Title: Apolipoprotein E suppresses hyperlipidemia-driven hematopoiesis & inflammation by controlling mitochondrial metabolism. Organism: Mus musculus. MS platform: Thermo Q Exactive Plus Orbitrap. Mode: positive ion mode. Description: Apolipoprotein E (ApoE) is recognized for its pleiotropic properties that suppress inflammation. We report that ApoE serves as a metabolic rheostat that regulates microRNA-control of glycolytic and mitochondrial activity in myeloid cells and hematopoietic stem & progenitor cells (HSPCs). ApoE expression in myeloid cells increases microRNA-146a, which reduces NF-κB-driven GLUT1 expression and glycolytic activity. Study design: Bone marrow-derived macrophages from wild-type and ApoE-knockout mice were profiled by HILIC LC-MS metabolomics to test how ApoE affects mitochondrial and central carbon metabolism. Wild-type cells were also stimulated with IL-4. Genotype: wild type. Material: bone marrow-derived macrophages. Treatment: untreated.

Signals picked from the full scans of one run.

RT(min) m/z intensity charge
3.65 87.3978 8.3e5 -
3.65 87.5107 8.3e5 -
3.65 800.6141 7.9e5 1
3.65 86.7273 4.4e5 -
3.65 87.2867 4.1e5 -
3.65 87.5093 3.9e5 -
3.68 738.5429 1.5e6 1
3.68 344.3159 5.5e5 -
3.68 230.1751 4.0e5 -
3.71 219.1743 1.1e6 -
3.71 690.5435 1.0e6 -
3.71 468.1915 7.0e5 -
3.71 285.2061 4.3e5 -
3.71 318.2275 3.4e5 -
3.71 283.1902 1.6e5 -
3.73 302.2326 1.7e6 -
3.73 656.4150 1.1e6 -
3.73 478.3218 1.0e6 -
3.73 700.4398 7.4e5 -
3.73 645.2071 5.1e5 -
3.73 702.5396 3.8e5 -
3.73 667.1204 3.6e5 -
3.76 304.2999 1.6e6 -
3.76 346.3104 9.9e5 -
3.76 685.6521 9.1e5 -
3.76 508.3766 8.8e5 -
3.76 666.0864 8.5e5 -
3.76 651.4113 7.9e5 1
3.76 284.3313 7.8e5 -
3.76 662.8181 7.7e5 -
3.76 701.5578 7.6e5 -
3.76 685.4305 7.1e5 1
3.76 645.3075 6.9e5 -
3.76 666.1978 6.8e5 -
3.76 665.9762 6.8e5 3
3.76 646.4079 6.6e5 3
3.76 649.8108 6.5e5 -
3.76 658.5151 6.5e5 -
3.76 528.3089 6.4e5 -
3.76 636.5023 6.4e5 -
3.76 640.9048 6.0e5 -
3.76 649.6104 5.8e5 -
3.76 680.4271 5.7e5 -
3.76 658.7159 5.6e5 -
3.76 689.4331 5.5e5 -
3.76 705.2191 5.5e5 -
3.76 400.3783 5.4e5 -
3.76 670.7554 5.3e5 3
3.76 300.2898 5.0e5 -
3.76 299.1618 4.9e5 -
3.76 660.9707 4.9e5 -
3.76 705.3321 4.8e5 -
3.76 703.5730 4.7e5 -
3.76 494.3244 4.7e5 -
3.76 676.0238 4.6e5 -
3.76 645.1069 4.3e5 -
3.76 685.9878 4.2e5 -
3.76 710.3344 4.0e5 -
3.76 651.6334 4.0e5 -
3.76 651.1880 3.9e5 -
3.76 480.3091 3.8e5 -
3.76 693.6363 3.5e5 -
3.76 348.3261 3.4e5 -
3.76 656.6384 3.4e5 -
3.76 631.9561 3.4e5 -
3.76 631.9985 2.9e5 -
3.76 719.4516 2.9e5 3
3.76 646.6317 2.9e5 -
3.76 632.0993 2.7e5 -
3.76 734.6819 2.7e5 -
3.76 649.5103 2.6e5 -
3.76 698.0377 2.1e5 -
3.79 482.3608 1.5e6 -
3.79 309.1267 1.3e6 -
3.79 352.1325 1.3e6 1
3.79 497.2361 1.3e6 1
3.79 160.0427 1.3e6 -
3.79 367.1321 1.3e6 -
3.79 114.0914 1.3e6 -
3.79 530.2883 1.2e6 1
3.79 453.2097 1.1e6 -
3.79 541.2626 9.8e5 1
3.79 482.3245 9.8e5 -
3.79 426.3579 9.0e5 -
3.79 438.2979 8.5e5 -
3.79 526.3143 7.9e5 -
3.79 274.2015 7.7e5 -
3.79 288.2171 7.0e5 -
3.79 409.1834 7.0e5 -
3.79 428.3736 6.9e5 -
3.79 526.2931 6.9e5 -
3.79 466.3294 6.8e5 -
3.79 480.3450 6.0e5 -
3.79 585.2883 5.9e5 -
3.79 520.3332 5.7e5 -
3.79 272.1858 5.5e5 -
3.79 372.3108 5.5e5 -
3.79 258.2793 5.3e5 -
3.79 530.3240 5.1e5 -
3.79 510.3923 4.6e5 -
3.79 302.3053 4.3e5 -
3.79 176.0707 4.2e5 -
3.79 695.6600 3.8e5 -
3.79 572.3350 3.7e5 -
3.79 664.4183 2.9e5 -
3.79 332.2068 2.9e5 -
3.79 260.2222 2.8e5 -
3.79 318.1911 2.5e5 -
3.79 257.1745 2.5e5 -
3.79 255.1593 2.4e5 -
3.79 243.1592 2.4e5 -
3.79 724.7862 2.2e5 -
3.79 290.1963 2.1e5 -
3.79 239.1642 1.9e5 -
3.79 255.1955 1.9e5 -
3.82 373.0618 2.5e5 -
3.82 636.9588 1.3e5 -
3.90 222.0550 7.8e5 -
3.90 136.9402 2.5e5 -
3.90 120.9662 2.2e5 -
3.90 393.2095 1.8e5 -
3.90 437.2355 1.6e5 -
3.93 206.0774 4.7e5 -
3.93 241.0495 2.4e5 -
3.93 222.0050 1.2e5 -
3.93 225.0720 1.1e5 -
3.93 224.0880 1.0e5 -
3.96 183.0614 2.3e5 -
3.96 140.0016 1.7e5 -
3.96 146.0188 9.2e4 -
3.96 215.1264 8.2e4 -
3.99 165.0508 1.2e6 1
3.99 199.0389 1.3e5 -
4.01 277.1046 4.9e5 -
4.01 305.1567 3.5e5 -
4.01 732.5522 2.2e5 1
4.01 321.1306 2.1e5 -
4.01 200.0229 1.6e5 -
4.01 343.2588 1.5e5 -
4.01 349.1831 1.3e5 -
4.01 380.2552 1.1e5 -
4.01 750.5406 8.9e4 -
4.01 235.0766 8.5e4 -
4.04 146.1651 1.7e6 1
4.04 261.1307 7.5e5 -
4.04 231.1200 3.3e5 -
4.04 253.1753 2.1e5 -
4.04 195.1123 1.6e5 -
4.04 130.1539 1.0e5 -
4.07 209.0518 2.6e5 -
4.07 129.1385 1.6e5 -
4.07 329.2965 1.6e5 -
4.07 356.3267 1.4e5 -
4.07 343.2222 1.3e5 -
4.07 309.1457 9.5e4 -
4.07 297.1304 9.3e4 -
4.10 233.0784 1.2e6 -
4.10 60.0446 6.7e5 -
4.10 251.1252 4.2e5 -
4.10 315.1910 3.1e5 -
4.10 265.1409 2.0e5 -
4.10 295.0938 1.9e5 -
4.10 168.0253 1.7e5 -
4.10 293.1148 1.6e5 -
4.10 279.1565 1.6e5 -
4.10 267.1573 1.4e5 -
4.10 357.2377 1.2e5 -
4.10 329.2430 1.2e5 -
4.10 130.1641 1.1e5 -
4.10 297.1012 1.0e5 -
4.10 304.0610 1.0e5 -
4.10 158.1175 9.2e4 -
4.10 106.0456 7.3e4 -
4.13 388.2536 1.8e6 1
4.13 252.1593 1.6e6 1
4.13 432.2798 1.2e6 1
4.13 285.2282 1.1e6 1
4.13 225.0293 1.0e6 -
4.13 138.0913 9.2e5 -
4.13 287.1963 5.6e5 -
4.13 184.0029 5.5e5 -
4.13 520.3323 4.3e5 -
4.13 182.0811 4.0e5 -
4.13 316.1962 3.1e5 -
4.13 226.1647 2.7e5 -
4.13 100.0756 2.4e5 -
4.13 301.2121 2.4e5 -
4.13 150.0549 2.3e5 -
4.13 405.2098 2.2e5 -
4.13 195.1149 2.2e5 -
4.13 273.1682 2.1e5 -
4.13 195.1313 2.1e5 -
4.13 231.1491 1.9e5 -
4.13 505.4107 1.8e5 -
4.13 154.0862 1.6e5 -
4.13 309.1100 1.6e5 -
4.13 90.0913 1.6e5 -
4.13 268.2118 1.6e5 -
4.13 176.1280 1.4e5 -
4.13 239.0789 1.4e5 -
